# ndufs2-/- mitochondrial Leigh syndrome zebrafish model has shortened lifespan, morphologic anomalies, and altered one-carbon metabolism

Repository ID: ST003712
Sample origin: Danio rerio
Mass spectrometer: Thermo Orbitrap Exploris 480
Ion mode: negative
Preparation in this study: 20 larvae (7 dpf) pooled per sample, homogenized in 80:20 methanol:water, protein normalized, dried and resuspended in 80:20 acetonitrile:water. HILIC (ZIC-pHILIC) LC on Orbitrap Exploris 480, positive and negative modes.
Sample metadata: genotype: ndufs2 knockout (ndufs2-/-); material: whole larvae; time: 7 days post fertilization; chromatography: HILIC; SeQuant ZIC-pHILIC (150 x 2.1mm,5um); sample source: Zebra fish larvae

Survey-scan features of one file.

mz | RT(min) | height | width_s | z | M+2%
174.060 | 7.16 | 8.2e6 | 13 | 1 | -
347.121 | 7.16 | 4.2e6 | 9 | 1 | -
527.138 | 7.16 | 3.8e6 | 10 | 1 | -
155.047 | 7.18 | 2.3e7 | 10 | 1 | 1
505.156 | 7.18 | 1.5e7 | 10 | 1 | 2
116.072 | 7.18 | 5.5e6 | 13 | - | -
179.056 | 7.18 | 5.0e6 | 10 | - | -
155.002 | 7.21 | 3.6e6 | 33 | - | -
173.057 | 7.23 | 1.1e8 | 9 | - | -
165.020 | 7.23 | 3.7e6 | 30 | 1 | -
167.021 | 7.28 | 8.5e6 | 6 | - | -
209.034 | 7.28 | 3.2e6 | 13 | 1 | 38
173.009 | 7.28 | 2.5e6 | 7 | - | -
226.997 | 7.30 | 1.8e7 | 10 | 1 | 31
180.088 | 7.30 | 1.8e7 | 4 | - | -
89.025 | 7.30 | 1.2e7 | 13 | - | -
215.033 | 7.30 | 4.6e6 | 13 | 1 | 39
245.115 | 7.30 | 2.3e6 | 14 | 1 | -
167.021 | 7.32 | 1.8e8 | 4 | 1 | -
243.099 | 7.32 | 1.0e7 | 6 | 1 | -
135.030 | 7.32 | 9.4e6 | 13 | - | -
308.116 | 7.32 | 6.1e6 | 6 | 1 | -
420.103 | 7.32 | 3.3e6 | 7 | 1 | -
264.090 | 7.32 | 2.4e6 | 9 | - | -
179.056 | 7.35 | 4.9e7 | 9 | 1 | 1
88.041 | 7.35 | 3.0e7 | 4 | - | -
130.062 | 7.35 | 2.0e7 | 4 | - | -
167.021 | 7.37 | 4.4e8 | 4 | 1 | 1
203.056 | 7.40 | 2.7e7 | 6 | - | -
156.044 | 7.40 | 1.2e7 | 11 | 1 | 36
154.063 | 7.40 | 7.0e6 | 4 | - | -
173.009 | 7.40 | 5.4e6 | 11 | 1 | -
167.021 | 7.42 | 6.1e8 | 9 | 1 | 1
335.050 | 7.42 | 1.1e8 | 9 | 1 | 1
130.062 | 7.42 | 4.7e7 | 9 | 1 | -
180.088 | 7.42 | 3.7e7 | 13 | 1 | 1
118.051 | 7.42 | 9.5e6 | 4 | - | -
168.018 | 7.42 | 8.2e6 | 10 | 1 | -
178.037 | 7.42 | 4.9e6 | 4 | - | -
112.052 | 7.42 | 4.5e6 | 7 | - | -
116.072 | 7.42 | 3.9e6 | 47 | - | -
163.073 | 7.42 | 3.6e6 | 13 | - | -
297.109 | 7.42 | 3.6e6 | 10 | 1 | 26
336.047 | 7.42 | 3.4e6 | 9 | 1 | -
155.002 | 7.42 | 3.0e6 | 19 | - | -
283.265 | 7.44 | 1.1e7 | 7 | - | -
166.039 | 7.44 | 5.0e6 | 13 | - | -
245.044 | 7.44 | 4.5e6 | 9 | - | -
99.009 | 7.44 | 3.7e6 | 4 | - | -
332.117 | 7.47 | 1.3e7 | 11 | 1 | -
135.030 | 7.47 | 9.6e6 | 7 | - | -
242.080 | 7.47 | 5.1e6 | 11 | 1 | -
347.079 | 7.47 | 4.2e6 | 7 | 1 | -
331.120 | 7.47 | 3.6e6 | 11 | 1 | 38
154.063 | 7.49 | 1.2e8 | 11 | 1 | 1
88.041 | 7.49 | 8.5e7 | 13 | 1 | 1
171.030 | 7.49 | 3.8e7 | 6 | - | -
118.051 | 7.51 | 7.1e7 | 9 | 1 | 1
203.060 | 7.51 | 8.6e6 | 10 | - | -
204.060 | 7.54 | 1.5e8 | 13 | 1 | 1
124.007 | 7.54 | 2.6e6 | 6 | - | -
346.066 | 7.54 | 2.4e6 | 9 | - | -
203.056 | 7.56 | 1.7e9 | 11 | 1 | 1
414.110 | 7.56 | 3.0e7 | 9 | 1 | 75
178.037 | 7.56 | 3.0e7 | 13 | 1 | -
99.009 | 7.56 | 1.9e7 | 10 | 1 | -
185.046 | 7.56 | 1.4e7 | 11 | 1 | -
155.035 | 7.56 | 7.1e6 | 11 | 1 | -
153.020 | 7.56 | 4.8e6 | 11 | 1 | -
165.041 | 7.56 | 4.7e6 | 11 | 1 | 33
172.034 | 7.56 | 3.9e6 | 11 | 1 | -
127.040 | 7.56 | 3.4e6 | 11 | - | -
129.020 | 7.56 | 3.1e6 | 13 | - | -
204.060 | 7.59 | 1.5e8 | 6 | 1 | 1
449.076 | 7.59 | 1.2e7 | 10 | 1 | 4
188.033 | 7.59 | 3.8e6 | 14 | - | -
113.025 | 7.59 | 2.4e6 | 11 | - | -
96.970 | 7.59 | 2.3e6 | 21 | - | -
415.106 | 7.61 | 1.3e8 | 16 | 1 | 2
203.059 | 7.61 | 1.2e7 | 11 | - | -
89.025 | 7.61 | 1.1e7 | 13 | - | -
203.062 | 7.61 | 3.1e6 | 13 | - | -
99.009 | 7.63 | 1.2e7 | 8 | - | -
165.020 | 7.63 | 2.3e6 | 21 | - | -
205.062 | 7.66 | 1.1e7 | 17 | - | -
99.009 | 7.66 | 7.6e6 | 9 | - | -
292.036 | 7.66 | 6.6e6 | 8 | 1 | -
195.051 | 7.66 | 4.3e6 | 4 | - | -
288.121 | 7.66 | 3.4e6 | 11 | 1 | -
205.064 | 7.66 | 2.5e6 | 8 | - | -
286.979 | 7.66 | 2.3e6 | 16 | - | -
108.013 | 7.66 | 2.3e6 | 11 | - | -
124.008 | 7.68 | 1.7e8 | 4 | 1 | 5
249.023 | 7.68 | 2.2e7 | 8 | 1 | 10
145.062 | 7.68 | 7.9e6 | 4 | 1 | -
499.052 | 7.68 | 4.5e6 | 8 | 1 | 24
125.011 | 7.68 | 3.6e6 | 10 | - | -
749.082 | 7.68 | 2.4e6 | 8 | 1 | 19
284.268 | 7.68 | 2.4e6 | 27 | 1 | -
124.008 | 7.71 | 1.5e8 | 6 | 1 | 6
178.037 | 7.71 | 6.9e6 | 7 | - | -
271.005 | 7.71 | 5.3e6 | 11 | - | -
128.036 | 7.71 | 3.0e6 | 14 | - | -
263.071 | 7.71 | 2.5e6 | 6 | 1 | -
308.099 | 7.71 | 2.4e6 | 11 | - | -
407.101 | 7.73 | 6.5e6 | 9 | 1 | -
127.052 | 7.73 | 3.5e6 | 4 | - | -
88.041 | 7.75 | 1.5e7 | 17 | - | -
128.010 | 7.75 | 4.7e6 | 46 | - | -
145.062 | 7.78 | 1.4e8 | 7 | 1 | 1
124.008 | 7.78 | 8.2e7 | 9 | - | -
195.051 | 7.78 | 2.0e7 | 11 | 1 | 1
154.063 | 7.78 | 1.6e7 | 9 | 1 | -
255.233 | 7.78 | 1.5e7 | 141 | 1 | 1
89.025 | 7.78 | 1.2e7 | 16 | - | -
271.005 | 7.78 | 4.6e6 | 6 | - | -
127.052 | 7.80 | 8.0e6 | 9 | 1 | -
146.066 | 7.80 | 7.6e6 | 10 | 1 | -
128.036 | 7.80 | 5.3e6 | 17 | 1 | -
145.062 | 7.82 | 1.3e8 | 7 | 1 | 1
787.118 | 7.82 | 4.2e6 | 9 | 1 | 7
540.055 | 7.85 | 2.6e7 | 11 | 1 | 2
102.056 | 7.85 | 1.0e7 | 7 | 1 | -
662.103 | 7.85 | 1.0e7 | 10 | 1 | 4
226.997 | 7.87 | 1.7e7 | 10 | - | -
283.265 | 7.87 | 1.5e7 | 84 | 1 | 2
194.032 | 7.87 | 3.4e6 | 6 | 1 | -
256.237 | 7.87 | 2.5e6 | 80 | - | -
175.025 | 7.90 | 9.9e6 | 4 | - | -
88.041 | 7.90 | 6.9e6 | 7 | - | -
231.099 | 7.90 | 4.4e6 | 6 | 1 | 3
203.056 | 7.92 | 7.3e7 | 6 | - | -
154.063 | 7.92 | 1.2e7 | 7 | - | -
131.046 | 7.92 | 1.0e7 | 7 | 1 | -
173.009 | 7.92 | 4.1e6 | 19 | 1 | -
208.986 | 7.92 | 3.9e6 | 21 | 1 | 31
174.017 | 7.92 | 3.2e6 | 6 | - | -
228.994 | 7.94 | 7.3e6 | 14 | 1 | -
176.028 | 7.94 | 3.6e6 | 4 | - | -
142.999 | 7.94 | 3.5e6 | 10 | 1 | -
203.057 | 7.97 | 3.4e7 | 11 | - | -
102.056 | 7.97 | 6.1e6 | 11 | - | -
130.088 | 7.97 | 3.3e6 | 13 | 1 | -
165.020 | 7.99 | 1.0e7 | 13 | - | -
403.556 | 8.01 | 2.4e6 | 13 | 1 | -
256.237 | 8.01 | 2.3e6 | 16 | - | -
175.025 | 8.04 | 2.4e8 | 11 | 1 | 1
104.036 | 8.04 | 8.6e6 | 4 | - | -
115.004 | 8.04 | 4.2e6 | 13 | 1 | -
346.056 | 8.06 | 1.1e7 | 9 | 1 | 1
664.119 | 8.06 | 8.4e6 | 10 | 1 | 4
351.057 | 8.06 | 4.9e6 | 9 | 1 | -
214.049 | 8.06 | 4.6e6 | 4 | - | -
306.077 | 8.08 | 5.8e7 | 11 | 1 | 4
359.043 | 8.08 | 1.0e7 | 9 | 1 | 2
174.017 | 8.08 | 7.1e6 | 16 | 1 | 2
146.046 | 8.08 | 6.9e6 | 4 | - | -
358.047 | 8.08 | 2.8e6 | 10 | 1 | 45
175.023 | 8.08 | 2.5e6 | 10 | - | -
328.059 | 8.08 | 2.5e6 | 13 | 1 | -
165.020 | 8.11 | 2.6e7 | 11 | 1 | -
176.029 | 8.11 | 1.4e7 | 9 | 1 | 2
159.067 | 8.11 | 5.3e6 | 6 | 1 | -
173.057 | 8.11 | 4.1e6 | 4 | - | -
121.030 | 8.11 | 3.5e6 | 7 | 1 | -
214.049 | 8.13 | 8.3e6 | 7 | 1 | -
128.036 | 8.16 | 2.1e7 | 6 | 1 | -
242.080 | 8.16 | 7.4e6 | 17 | 1 | 2
102.056 | 8.18 | 1.1e7 | 6 | 1 | -
173.057 | 8.18 | 7.8e6 | 7 | 1 | -
104.036 | 8.18 | 7.7e6 | 7 | - | -
168.043 | 8.18 | 5.3e6 | 16 | 1 | -
88.041 | 8.18 | 4.7e6 | 7 | - | -
128.010 | 8.18 | 3.8e6 | 28 | - | -
191.020 | 8.18 | 2.3e6 | 36 | - | -
146.046 | 8.20 | 3.3e8 | 6 | 1 | 1
315.082 | 8.20 | 7.3e6 | 7 | 1 | 2
197.057 | 8.20 | 4.2e6 | 10 | 1 | -
168.028 | 8.20 | 3.0e6 | 10 | 1 | -
329.113 | 8.20 | 2.4e6 | 9 | 1 | -
146.046 | 8.25 | 3.1e8 | 10 | 1 | 1
132.030 | 8.25 | 1.0e7 | 4 | - | -
165.020 | 8.27 | 2.1e7 | 13 | 1 | 5
175.048 | 8.27 | 5.2e6 | 4 | - | -
160.062 | 8.30 | 1.4e7 | 9 | 1 | -
334.126 | 8.30 | 4.9e6 | 10 | 1 | -
132.042 | 8.32 | 1.7e7 | 4 | - | -
267.073 | 8.32 | 1.5e7 | 10 | 1 | 2
89.036 | 8.32 | 1.3e7 | 9 | - | -
88.041 | 8.32 | 4.2e6 | 31 | - | -
116.072 | 8.32 | 2.6e6 | 27 | - | -
132.031 | 8.35 | 3.8e7 | 9 | 1 | 1
203.057 | 8.35 | 1.0e7 | 18 | - | -
130.088 | 8.35 | 3.0e6 | 27 | - | -
175.048 | 8.37 | 4.1e7 | 7 | 1 | 1
132.042 | 8.37 | 2.6e7 | 10 | 1 | -
351.102 | 8.37 | 2.2e7 | 9 | 1 | 1
373.084 | 8.37 | 5.2e6 | 10 | 1 | -
132.042 | 8.39 | 2.6e7 | 6 | 1 | -
89.036 | 8.42 | 1.3e7 | 9 | 1 | -
291.084 | 8.42 | 1.3e7 | 9 | 1 | 1
273.039 | 8.44 | 5.8e7 | 10 | 1 | 2
110.986 | 8.44 | 5.7e6 | 10 | - | -
449.093 | 8.44 | 3.3e6 | 9 | 1 | -
329.031 | 8.44 | 2.8e6 | 10 | 1 | -
89.025 | 8.49 | 6.6e6 | 9 | - | -
231.063 | 8.49 | 6.4e6 | 6 | 1 | 2
188.057 | 8.51 | 3.2e7 | 9 | 1 | 1
191.020 | 8.51 | 2.9e6 | 16 | 1 | -
382.101 | 8.51 | 2.3e6 | 4 | - | -
275.125 | 8.54 | 4.7e7 | 4 | - | -
140.012 | 8.54 | 1.2e7 | 4 | - | -
146.046 | 8.54 | 5.5e6 | 13 | - | -
261.073 | 8.54 | 3.9e6 | 7 | 1 | 2
297.107 | 8.54 | 3.3e6 | 4 | - | -
165.020 | 8.56 | 7.7e6 | 40 | - | -
174.041 | 8.56 | 3.7e6 | 6 | - | -
161.046 | 8.58 | 6.2e6 | 7 | 1 | -
382.101 | 8.58 | 5.4e6 | 7 | 1 | -
297.107 | 8.58 | 5.3e6 | 6 | 1 | -
416.145 | 8.58 | 2.8e6 | 9 | 1 | -
275.125 | 8.61 | 1.2e8 | 7 | 1 | 1
257.115 | 8.61 | 1.4e7 | 9 | 1 | 1
175.044 | 8.61 | 4.7e6 | 4 | - | -
281.031 | 8.61 | 2.3e6 | 7 | - | -
140.012 | 8.63 | 2.9e7 | 7 | 1 | 1
447.139 | 8.63 | 5.9e6 | 7 | 1 | -
200.033 | 8.63 | 3.6e6 | 6 | 1 | -
171.007 | 8.65 | 5.1e7 | 7 | 1 | 1
131.035 | 8.65 | 1.1e7 | 16 | 1 | 1
179.056 | 8.65 | 5.8e6 | 10 | 1 | -
128.010 | 8.65 | 3.4e6 | 14 | - | -
130.051 | 8.65 | 3.1e6 | 6 | 1 | -
210.029 | 8.68 | 2.0e7 | 4 | - | -
346.055 | 8.68 | 5.4e6 | 9 | 1 | -
239.078 | 8.68 | 4.0e6 | 7 | 1 | -
156.031 | 8.68 | 2.6e6 | 6 | - | -
130.051 | 8.70 | 5.4e6 | 9 | 1 | -
114.020 | 8.70 | 4.3e6 | 9 | 1 | -
96.970 | 8.73 | 1.5e7 | 4 | - | -
192.018 | 8.73 | 9.4e6 | 4 | 1 | -
382.043 | 8.73 | 4.2e6 | 7 | 1 | -
174.041 | 8.75 | 4.1e8 | 16 | 1 | 1
120.981 | 8.75 | 2.7e6 | 11 | - | -
210.029 | 8.77 | 1.5e8 | 9 | 1 | 1
421.065 | 8.77 | 5.1e7 | 9 | 1 | 2
632.101 | 8.77 | 1.8e7 | 9 | 1 | 2
843.138 | 8.77 | 8.6e6 | 9 | 1 | 5
289.995 | 8.77 | 7.6e6 | 9 | 1 | -
112.052 | 8.77 | 5.9e6 | 7 | 1 | -
89.025 | 8.77 | 5.1e6 | 6 | - | -
1054.173 | 8.77 | 4.1e6 | 7 | 1 | 6
232.011 | 8.77 | 3.5e6 | 10 | - | -
606.075 | 8.80 | 6.1e7 | 7 | 1 | -
203.057 | 8.80 | 8.2e6 | 39 | - | -
284.268 | 8.80 | 2.5e6 | 37 | 1 | -
156.031 | 8.82 | 4.5e6 | 9 | 1 | -
302.534 | 8.82 | 3.1e6 | 7 | 2 | -
128.036 | 8.84 | 6.7e6 | 9 | - | -
96.970 | 8.87 | 1.3e7 | 7 | - | -
117.020 | 8.87 | 9.6e6 | 6 | - | -
347.040 | 8.87 | 8.1e6 | 6 | 1 | -
221.061 | 8.87 | 8.1e6 | 10 | 1 | 5
613.141 | 8.87 | 5.6e6 | 13 | 1 | 5
129.020 | 8.87 | 2.5e6 | 6 | - | -
606.075 | 8.89 | 7.0e7 | 7 | 1 | 4
445.054 | 8.89 | 3.5e6 | 9 | 1 | -
96.970 | 8.92 | 3.9e7 | 4 | - | -
347.040 | 8.92 | 1.3e7 | 7 | 1 | 2
176.936 | 8.92 | 7.6e6 | 4 | - | -
147.030 | 8.92 | 6.8e6 | 6 | 1 | 1
283.265 | 8.94 | 1.3e7 | 129 | - | -
308.006 | 8.94 | 3.4e6 | 6 | - | -
129.020 | 8.94 | 2.8e6 | 9 | 1 | -
117.020 | 8.97 | 4.9e7 | 7 | 1 | 1
96.970 | 8.99 | 9.7e7 | 7 | 1 | 1
216.929 | 8.99 | 2.7e6 | 17 | - | -
194.947 | 9.01 | 5.5e7 | 10 | 1 | 2
176.936 | 9.01 | 3.6e7 | 10 | - | -
292.924 | 9.01 | 6.3e6 | 10 | - | -
414.847 | 9.01 | 4.8e6 | 10 | 1 | -
112.041 | 9.01 | 2.4e6 | 11 | 1 | -
426.023 | 9.04 | 7.4e6 | 11 | 1 | -
174.947 | 9.04 | 2.6e6 | 13 | - | -
284.268 | 9.04 | 2.5e6 | 9 | - | -
220.884 | 9.06 | 2.7e6 | 6 | - | -
96.970 | 9.08 | 8.1e7 | 10 | 1 | -
145.015 | 9.11 | 1.0e7 | 6 | - | -
191.020 | 9.11 | 2.9e6 | 44 | - | -
101.025 | 9.15 | 8.1e6 | 7 | 1 | -
284.268 | 9.15 | 2.4e6 | 27 | - | -
145.015 | 9.18 | 2.6e7 | 6 | 1 | 1
259.023 | 9.18 | 1.9e7 | 14 | 1 | 2
291.084 | 9.18 | 3.0e6 | 16 | - | -
357.000 | 9.18 | 3.0e6 | 13 | 1 | -
289.034 | 9.25 | 1.3e7 | 10 | 1 | 2
115.004 | 9.30 | 1.1e7 | 6 | - | -
163.025 | 9.30 | 6.4e6 | 7 | 1 | -
308.993 | 9.30 | 3.2e6 | 6 | - | -
133.015 | 9.32 | 2.1e8 | 6 | 1 | 1
134.018 | 9.32 | 1.3e7 | 11 | 1 | 1
133.015 | 9.35 | 2.8e8 | 6 | 1 | 1
425.081 | 9.35 | 2.5e6 | 10 | 1 | 11
134.018 | 9.37 | 1.1e7 | 6 | 1 | 1
133.015 | 9.39 | 2.6e8 | 6 | 1 | 1
275.022 | 9.39 | 4.5e7 | 9 | 1 | 2
115.004 | 9.39 | 2.3e7 | 7 | 1 | 1
308.993 | 9.39 | 1.4e7 | 7 | 1 | 3
274.026 | 9.39 | 1.1e7 | 9 | 1 | 34
203.057 | 9.39 | 7.1e6 | 53 | - | -
386.970 | 9.39 | 3.7e6 | 7 | 1 | 7
128.010 | 9.39 | 3.1e6 | 9 | - | -
112.052 | 9.39 | 3.1e6 | 6 | - | -
565.049 | 9.42 | 2.2e7 | 6 | 1 | -
96.970 | 9.42 | 9.4e6 | 9 | - | -
133.015 | 9.44 | 1.4e8 | 6 | - | -
133.015 | 9.49 | 1.1e8 | 6 | - | -
115.004 | 9.49 | 1.2e7 | 7 | - | -
572.115 | 9.49 | 3.8e6 | 10 | 1 | 5
565.049 | 9.51 | 4.0e7 | 9 | 1 | 4
128.010 | 9.51 | 2.7e6 | 16 | - | -
210.008 | 9.51 | 2.3e6 | 11 | - | -
259.023 | 9.54 | 3.2e7 | 10 | 1 | 2
221.031 | 9.54 | 2.8e6 | 9 | 1 | -
254.982 | 9.54 | 2.7e6 | 26 | 1 | 5
207.015 | 9.56 | 4.5e6 | 4 | 1 | -
112.052 | 9.56 | 3.0e6 | 37 | - | -
264.475 | 9.58 | 4.8e6 | 4 | - | -
217.003 | 9.58 | 3.5e6 | 6 | 1 | -
135.030 | 9.61 | 1.3e7 | 7 | 1 | -
152.987 | 9.61 | 4.5e6 | 10 | - | -
198.005 | 9.61 | 4.3e6 | 12 | 1 | -
625.936 | 9.61 | 4.1e6 | 17 | - | -
285.978 | 9.63 | 3.9e6 | 13 | 2 | -
516.974 | 9.66 | 4.5e7 | 13 | 2 | -
293.487 | 9.66 | 2.8e7 | 14 | 1 | -
264.475 | 9.66 | 9.2e6 | 6 | 1 | -
517.973 | 9.66 | 5.6e6 | 11 | 1 | -
294.485 | 9.66 | 4.4e6 | 14 | 2 | -
263.977 | 9.66 | 4.2e6 | 14 | 2 | -
293.987 | 9.66 | 3.4e6 | 16 | 2 | -
603.958 | 9.66 | 3.2e6 | 14 | 1 | -
792.441 | 9.66 | 3.0e6 | 11 | 2 | -
285.479 | 9.66 | 2.5e6 | 11 | - | -
263.476 | 9.68 | 6.7e7 | 14 | 1 | -
527.959 | 9.68 | 4.2e7 | 14 | 1 | 6
528.460 | 9.68 | 1.3e7 | 11 | 2 | -
781.457 | 9.68 | 9.9e6 | 11 | 2 | -
201.026 | 9.68 | 9.6e6 | 17 | 1 | 14
263.976 | 9.68 | 6.8e6 | 11 | 2 | -
506.987 | 9.68 | 4.2e6 | 10 | - | -
281.464 | 9.68 | 3.4e6 | 13 | - | -
301.475 | 9.68 | 2.9e6 | 10 | - | -
184.011 | 9.68 | 2.9e6 | 13 | 1 | 14
770.473 | 9.68 | 2.4e6 | 11 | 2 | -
505.989 | 9.70 | 2.2e8 | 16 | 1 | 2
587.980 | 9.70 | 7.7e7 | 16 | 1 | 15
284.979 | 9.70 | 2.9e7 | 13 | - | -
426.023 | 9.70 | 2.5e7 | 14 | 1 | -
1034.955 | 9.70 | 6.1e6 | 11 | 1 | 14
217.004 | 9.70 | 5.1e6 | 9 | - | -
545.969 | 9.70 | 3.9e6 | 14 | 1 | 16
293.988 | 9.70 | 2.9e6 | 7 | 2 | -
392.904 | 9.70 | 2.8e6 | 11 | 1 | 14
134.048 | 9.70 | 2.7e6 | 13 | 1 | -
252.491 | 9.70 | 2.5e6 | 13 | - | -
285.480 | 9.70 | 2.4e6 | 13 | - | -
527.971 | 9.73 | 3.7e6 | 23 | 1 | 13
246.062 | 9.80 | 5.2e6 | 19 | 1 | -
128.010 | 9.82 | 2.6e6 | 33 | - | -
89.025 | 9.85 | 4.4e6 | 10 | - | -
569.552 | 9.85 | 3.4e6 | 10 | 2 | -
96.970 | 9.87 | 3.2e6 | 10 | - | -
205.036 | 9.87 | 2.2e6 | 13 | 1 | -
611.146 | 9.90 | 4.3e7 | 7 | 1 | 9
305.069 | 9.90 | 9.1e6 | 11 | 2 | -
236.024 | 9.92 | 4.4e6 | 10 | 1 | 4
633.128 | 9.94 | 2.4e6 | 11 | 1 | 9
191.020 | 9.99 | 6.0e6 | 13 | 1 | -
165.020 | 9.99 | 3.8e6 | 26 | - | -
184.986 | 10.04 | 4.5e6 | 10 | - | -
168.982 | 10.04 | 2.5e6 | 11 | 1 | 5
88.988 | 10.06 | 5.5e6 | 4 | - | -
112.052 | 10.09 | 2.7e6 | 12 | - | -
288.950 | 10.11 | 4.1e6 | 6 | - | -
210.973 | 10.11 | 2.6e6 | 7 | - | -
96.960 | 10.11 | 2.3e6 | 6 | - | -
282.954 | 10.13 | 3.3e6 | 6 | - | -
88.988 | 10.18 | 1.2e7 | 6 | 1 | -
194.928 | 10.23 | 1.1e8 | 7 | 1 | 9
96.960 | 10.23 | 9.6e7 | 7 | 1 | 5
216.910 | 10.23 | 6.2e6 | 12 | - | -
89.025 | 10.23 | 3.9e6 | 22 | - | -
96.960 | 10.25 | 9.3e7 | 6 | 1 | 5
96.960 | 10.33 | 6.4e7 | 7 | - | -
174.938 | 10.37 | 3.1e6 | 13 | - | -
253.014 | 10.40 | 2.5e7 | 12 | 1 | 5
203.057 | 10.45 | 4.8e6 | 26 | - | -
165.020 | 10.45 | 2.7e6 | 14 | - | -
166.975 | 10.47 | 6.9e6 | 6 | 1 | -
